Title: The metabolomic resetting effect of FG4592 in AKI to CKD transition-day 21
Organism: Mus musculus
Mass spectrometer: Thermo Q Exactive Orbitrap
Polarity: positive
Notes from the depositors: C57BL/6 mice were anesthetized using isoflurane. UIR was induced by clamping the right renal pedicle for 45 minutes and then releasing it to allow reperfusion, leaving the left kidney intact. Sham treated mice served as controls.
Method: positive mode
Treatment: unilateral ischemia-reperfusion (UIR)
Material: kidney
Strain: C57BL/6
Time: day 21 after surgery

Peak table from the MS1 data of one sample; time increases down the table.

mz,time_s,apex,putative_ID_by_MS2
130.1,80,7.9e6,
227.0,80,6.8e6,
394.9,80,4.3e6,
91.0,80,4.3e6,
326.9,80,4.0e6,
207.1,80,3.2e6,
174.9,80,3.1e6,
318.1,80,3.0e6,
156.1,81,2.0e7,C6H10N3O2+
274.9,81,1.9e7,
213.1,81,8.1e6,
190.9,81,7.3e6,
120.1,81,7.3e6,C5H14NO2+
235.1,81,6.9e6,C6H13KN4NaO2+
290.8,81,5.9e6,
197.1,81,5.5e6,Arginine; C6H14N4O2 [M+Na]+
124.9,81,4.8e6,
206.9,81,4.8e6,
276.9,81,4.1e6,
216.0,81,3.4e6,
175.1,82,1.4e8,
162.1,82,9.5e6,
243.1,82,6.6e6,
241.0,83,3.8e7,Cystine; C6H12N2O4S2 [M+H]+
224.1,83,3.3e7,C8H18NO6+
192.1,83,1.0e7,C8H18NO4+
337.2,83,8.9e6,C12H25N4O7+
323.1,83,3.5e6,C12H23N2O8+
164.0,83,3.3e6,
120.1,85,1.9e8,C5H14NO2+
130.0,85,4.2e7,
133.1,85,4.1e7,
142.0,85,2.4e7,
279.2,85,1.8e7,
175.1,85,1.7e7,
90.1,85,1.4e7,
88.0,85,8.0e6,
192.1,85,7.0e6,
90.1,85,4.3e6,
201.1,85,3.1e6,
107.1,85,3.1e6,
105.1,86,2.2e7,
88.0,86,1.1e7,
116.0,86,9.3e6,
259.1,86,8.7e6,C6H15N2O7S+
265.1,86,6.9e6,
272.1,86,4.5e6,
202.1,86,3.7e6,C8H12NO5+
304.1,86,3.4e6,C10H19KNO7+
104.1,87,1.8e8,
90.1,87,1.1e8,
134.0,87,9.4e7,C4H8NO4+
126.0,87,7.3e7,C2H7NO3S [M+H]+
120.1,87,5.9e7,C4H10NO3+
132.1,87,5.1e7,
279.1,87,1.6e7,
238.1,87,1.3e7,C8H16NO7+
251.0,87,1.2e7,
268.1,87,1.1e7,C9H18NO8+
291.1,87,1.0e7,Argininosuccinic acid; C10H18N4O6 [M+H]+
250.1,87,7.3e6,
110.0,87,6.7e6,
215.1,87,5.8e6,C5H15N2O5S+
265.1,87,5.8e6,C12H17N4OS+
252.1,87,4.0e6,
148.1,88,3.3e8,
130.0,88,1.5e8,
162.1,88,1.1e8,C7H16NO3+
120.1,88,1.1e8,C4H10NO3+
184.1,88,1.0e8,
147.1,88,7.3e7,Glutamine; C5H10N2O3 [M+H]+
104.1,88,6.1e7,
187.1,88,3.9e7,C8H15N2O3+
258.1,88,2.8e7,C8H21NO6P+
102.1,88,2.4e7,
174.1,88,1.9e7,C8H16NO3+
84.0,88,9.2e6,
87.0,88,8.5e6,
137.1,88,7.5e6,C7H9N2O+
295.1,88,6.8e6,C10H19N2O8+
110.0,88,5.7e6,
252.1,88,4.9e6,
116.1,88,4.6e6,
273.1,88,3.7e6,C7H17N2O7S+
130.0,89,1.5e8,
144.1,89,8.3e7,C7H14NO2+
118.1,89,3.2e7,
435.1,89,2.6e7,
288.1,89,1.7e7,C8H18NO8S+
270.1,89,1.6e7,
176.1,89,1.5e7,Citrulline; C6H13N3O3 [M+H]+
159.1,89,1.2e7,
234.1,89,1.1e7,C9H16NO6+
84.0,89,9.8e6,
252.1,89,9.3e6,
296.1,89,6.4e6,C10H18NO9+
302.1,89,5.9e6,C8H16NO9S+
278.1,89,5.1e6,
284.1,89,4.9e6,
137.1,89,4.0e6,C7H9N2O+
152.1,89,3.4e6,
190.1,89,3.0e6,C8H16NO4+
148.1,90,2.1e8,
99.0,90,5.9e7,
104.1,90,1.0e7,
176.1,90,8.6e6,Citrulline; C6H13N3O3 [M+H]+
302.1,90,6.6e6,C8H16NO9S+
261.0,90,5.2e6,
140.0,90,4.6e6,C2H7NO4P+
296.1,90,3.8e6,
193.1,90,3.7e6,
284.1,90,3.7e6,C9H18NO7S+
162.1,92,3.9e7,C7H16NO3+
113.0,92,1.4e7,
119.1,92,1.3e7,
114.1,92,5.9e6,
127.0,92,5.5e6,
309.1,92,4.6e6,C11H21N2O8+
255.1,92,3.1e6,
144.1,93,2.6e7,C7H14NO2+
148.1,93,1.8e7,
113.0,93,1.4e7,
282.1,93,6.5e6,C10H20NO8+
203.1,93,3.9e6,
279.2,94,2.1e7,
133.1,94,7.0e6,
114.1,94,6.0e6,
266.1,94,5.0e6,C10H20NO7+
100.1,96,3.2e7,
120.1,96,3.1e7,
146.1,96,2.6e7,C7H16NO2+
310.1,96,2.1e7,
133.1,96,1.9e7,
324.1,96,8.3e6,C11H18NO10+
138.1,96,7.3e6,
236.1,96,5.6e6,
292.1,96,5.3e6,C11H18NO8+
114.1,96,4.8e6,
205.1,96,3.2e6,
134.1,97,3.7e7,
132.1,97,1.8e7,C6H14NO2+
99.0,97,1.5e7,
192.1,97,5.9e6,
324.1,97,5.0e6,
116.1,99,3.0e8,
162.1,99,2.9e7,
149.0,99,1.8e7,
135.1,99,1.3e7,
144.1,99,1.1e7,C6H10NO3+
192.1,99,5.5e6,
428.2,99,3.1e6,C16H30NO12+
116.1,100,7.2e7,
162.1,100,1.3e7,
190.1,100,1.0e7,
280.1,100,4.1e6,
204.1,100,3.9e6,C8H14NO5+
307.2,100,3.5e6,
100.1,101,2.9e7,
279.2,101,2.1e7,
149.0,101,2.1e7,
174.1,101,4.5e6,
176.1,101,3.7e6,
127.0,101,3.4e6,
134.0,103,2.9e7,
144.1,103,1.4e7,
138.1,103,1.1e7,
431.0,103,4.9e6,
159.1,103,4.1e6,
147.1,103,3.2e6,
100.1,104,3.2e7,
149.0,104,2.1e7,
155.1,104,1.6e7,C7H11N2O2+
231.1,104,7.4e6,
130.0,104,6.8e6,
116.1,104,6.4e6,
186.1,104,6.4e6,C8H16N3S+
175.1,104,5.6e6,
371.1,106,7.3e6,C11H19N2O8S2+
236.1,106,4.9e6,
127.0,106,3.8e6,
194.0,107,8.6e6,
271.0,107,3.2e6,
100.1,109,3.2e7,
120.1,109,1.1e7,C5H14NO2+
271.0,109,1.0e7,
229.1,109,1.0e7,
270.0,109,7.9e6,
206.1,109,4.7e6,
174.1,109,4.3e6,C7H12NO4+
259.1,109,4.2e6,C10H15N2O6+
170.1,109,3.1e6,
269.0,112,2.4e7,C7H13N2O5S2+
149.0,113,2.1e7,
130.1,113,6.8e6,
203.1,114,8.3e7,C9H19N2O3+
149.0,116,2.1e7,
277.1,116,4.4e6,.gamma.-Glutamyl-L-glutamic Acid; C10H16N2O7 [M+H]+
254.1,116,4.0e6,
174.1,116,3.6e6,
100.1,117,3.3e7,
